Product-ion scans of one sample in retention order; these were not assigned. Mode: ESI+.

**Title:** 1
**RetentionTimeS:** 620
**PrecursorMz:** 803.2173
        mz        int
=====================
    81.032        4.4
    87.047        8.3
    99.079        4.5
   115.073        5.6
   117.090        9.9
   233.173        8.1
   305.870        5.0
   467.316        6.2
   547.886        3.4
   554.371        6.5
   554.890        5.6
   621.410        4.0
   737.503        8.2
   738.502        3.8
   759.526        3.6
   785.126        4.5
   795.543        5.7
   797.535        5.5
   799.520        5.3
   799.582        6.8
   799.661        3.9
   799.916        4.8
   800.548       18.6
   800.880        7.5
   801.227       27.4
   801.578       19.7
   801.637        3.7
   803.222      100.0

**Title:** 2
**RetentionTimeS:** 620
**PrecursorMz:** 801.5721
        mz        int
=====================
   117.090       24.8
   215.141       21.3
   232.902       15.2
   233.174       31.6
   250.079       14.9
   284.827       14.9
   467.813       24.5
   525.839       18.8
   563.375       17.0
   589.400       16.0
   613.414       16.0
   641.438       16.0
   684.381       15.6
   687.468       18.1
   737.494       15.6
   781.540       18.4
   791.824       15.6
   795.543       22.0
   795.914       17.0
   797.548       15.2
   797.864       22.0
   798.535       16.7
   798.582       18.4
   799.474       22.7
   799.590       18.1
   801.576      100.0

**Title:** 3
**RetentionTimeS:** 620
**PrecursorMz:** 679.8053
        mz        int
=====================
   117.089        5.4
   186.120        3.6
   215.143        7.9
   247.827        4.4
   327.080        5.7
   337.104       59.1
   338.108        9.9
   365.138      100.0
   366.136       25.4
   380.246        4.7
   383.140        5.9
   389.256        4.9
   438.297        4.6
   439.203        8.5
   440.213        3.9
   447.289        5.6
   467.304        4.2
   495.266       11.3
   496.266        4.3
   496.328        4.1
   551.328       11.3
   552.335        6.9
   607.394        6.9
   608.407        4.8
   663.456       20.5
   664.456        9.6
   676.454        3.6
   677.406       17.2

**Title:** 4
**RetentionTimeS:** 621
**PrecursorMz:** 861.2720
        mz        int
=====================
    83.087        3.1
    87.042        3.1
    99.081        6.4
   157.121        4.4
   331.207        3.3
   389.252        4.2
   447.294        4.5
   496.329        4.4
   505.338        4.4
   555.371        3.4
   612.422        3.9
   621.419        4.1
   641.438        4.3
   641.930        4.6
   661.438        4.3
   737.508        4.1
   795.567        5.8
   802.906        7.4
   803.206        5.7
   803.543        3.4
   853.595        7.0
   857.562        3.2
   857.970        4.9
   858.305        5.2
   858.601        3.3
   859.270       15.9
   859.612       15.3
   861.267      100.0

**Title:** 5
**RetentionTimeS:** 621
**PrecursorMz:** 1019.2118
        mz        int
=====================
    87.045        3.6
   157.125        2.2
   175.134        2.7
   203.130        1.7
   302.199        2.4
   313.200        1.8
   447.294        1.9
   505.336        2.1
   679.456        2.4
   685.442        2.1
   765.504        1.7
   795.537        2.2
   911.626        2.2
   969.671        1.7
   994.673        1.8
   995.186        2.1
  1015.203        9.2
  1015.708       16.2
  1016.218       13.0
  1016.386        1.9
  1016.664        2.1
  1016.739       19.0
  1017.153        1.7
  1017.232        9.3
  1017.356        2.5
  1017.572        1.7
  1017.683       36.0
  1019.209      100.0

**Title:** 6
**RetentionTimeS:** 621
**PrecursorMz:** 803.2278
        mz        int
=====================
    81.030        6.1
    87.044       13.5
   115.075        5.8
   159.140        4.0
   175.134        5.7
   325.224        4.7
   380.251        4.7
   389.255        4.0
   409.265        8.2
   438.289        6.4
   447.294        4.7
   467.818        5.5
   518.990        4.3
   525.327        4.3
   525.869        5.2
   554.886        6.4
   558.866        4.5
   661.453        4.3
   679.456        6.5
   795.895        6.6
   799.576        4.4
   800.550        3.9
   800.888        6.4
   801.053        6.1
   801.238       19.6
   801.410        4.2
   801.561       28.6
   803.225      100.0

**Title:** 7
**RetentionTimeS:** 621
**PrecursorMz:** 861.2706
        mz        int
=====================
    81.029        4.1
   117.090        6.0
   157.126        4.0
   287.196        5.0
   345.236        5.5
   389.258        4.9
   409.266        6.7
   447.295       11.3
   467.809        3.8
   525.859        7.2
   554.377        5.2
   563.374        6.0
   583.402        4.4
   621.423        6.3
   670.455        5.1
   687.462        6.1
   699.811        4.0
   699.981        4.0
   737.505        4.2
   738.496        6.0
   795.555        4.9
   803.221        3.8
   858.254        6.1
   858.626        4.4
   858.929        8.3
   859.279       13.0
   859.614       26.0
   861.265      100.0

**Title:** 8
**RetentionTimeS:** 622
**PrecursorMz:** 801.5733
        mz        int
=====================
    87.042      100.0
    99.081       67.2
   200.122       41.4
   302.203       38.3
   315.218       35.2
   345.235       42.2
   353.893       37.5
   380.245       42.2
   389.250       49.2
   408.781       41.4
   438.792       49.2
   447.303       48.4
   480.347       35.9
   488.223       36.7
   583.397       71.8
   622.425       35.9
   639.470       35.2
   737.508       40.6
   795.534       35.9
   796.536       39.8
   797.547       57.8
   797.802       45.3
   798.904       89.8
   799.009       38.3
   799.544       70.3
   801.567       96.8

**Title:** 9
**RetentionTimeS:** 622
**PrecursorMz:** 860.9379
        mz        int
=====================
    81.031        4.1
    87.043        4.7
    99.079        5.0
   117.090        7.3
   233.178        4.0
   235.164        4.0
   291.223        4.0
   341.754        3.7
   409.253        4.1
   447.288        7.9
   467.301        5.3
   496.828        7.6
   583.894        7.3
   612.917        6.2
   621.421        5.6
   641.941        5.6
   687.144        4.4
   699.978        4.4
   758.039        4.4
   796.553        3.9
   802.894        6.3
   808.561        3.9
   853.587        9.5
   854.590        7.7
   857.306        3.8
   858.584        7.9
   859.279       24.9
   860.931      100.0

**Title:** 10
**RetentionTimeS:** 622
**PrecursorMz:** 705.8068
        mz        int
=====================
    81.032        3.4
    87.044        5.2
   142.944        4.6
   186.131        3.5
   214.112        3.4
   216.152        3.9
   247.829        3.7
   341.199        5.6
   345.229        4.5
   365.020        5.0
   365.137      100.0
   366.143       10.5
   371.234        3.7
   408.263        3.4
   545.367        3.8
   618.243        3.6
   635.743        4.0
   677.067        4.5
   677.888        3.5
   679.487        3.5
   686.815        5.4
   687.139       11.6
   687.471        8.1
   702.534        3.5
   703.164        3.5
   703.567        4.2
   704.155        6.9
   705.811       62.1

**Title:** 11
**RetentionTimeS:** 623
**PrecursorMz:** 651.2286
        mz        int
=====================
   337.106      100.0
   338.108       17.1
   647.433        3.9
   647.755        4.3
   648.430       10.0
   648.786        3.3
   649.415        5.0

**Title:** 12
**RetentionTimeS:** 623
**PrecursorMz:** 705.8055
        mz        int
=====================
    81.031        8.7
    87.044        8.9
    90.976        4.4
    99.081        3.8
   117.095        7.4
   175.133        3.6
   186.124        4.1
   226.950        4.0
   267.181        4.7
   287.181        4.3
   337.103        9.5
   342.221        4.5
   365.083        3.8
   365.134      100.0
   366.134       24.7
   597.895        4.7
   686.113        3.4
   686.802        5.5
   687.136        5.4
   699.159        4.0
   702.425        3.8
   702.509       10.0
   703.170        3.4
   703.225        3.8
   703.470        5.9
   703.811       10.1
   704.151       12.5
   705.803       53.7

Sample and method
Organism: Homo sapiens
Mass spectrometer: maXis
Preparation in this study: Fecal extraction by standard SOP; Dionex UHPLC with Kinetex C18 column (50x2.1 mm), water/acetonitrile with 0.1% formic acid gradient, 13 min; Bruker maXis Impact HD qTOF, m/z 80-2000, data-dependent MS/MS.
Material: feces
Data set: Danone fermentation study
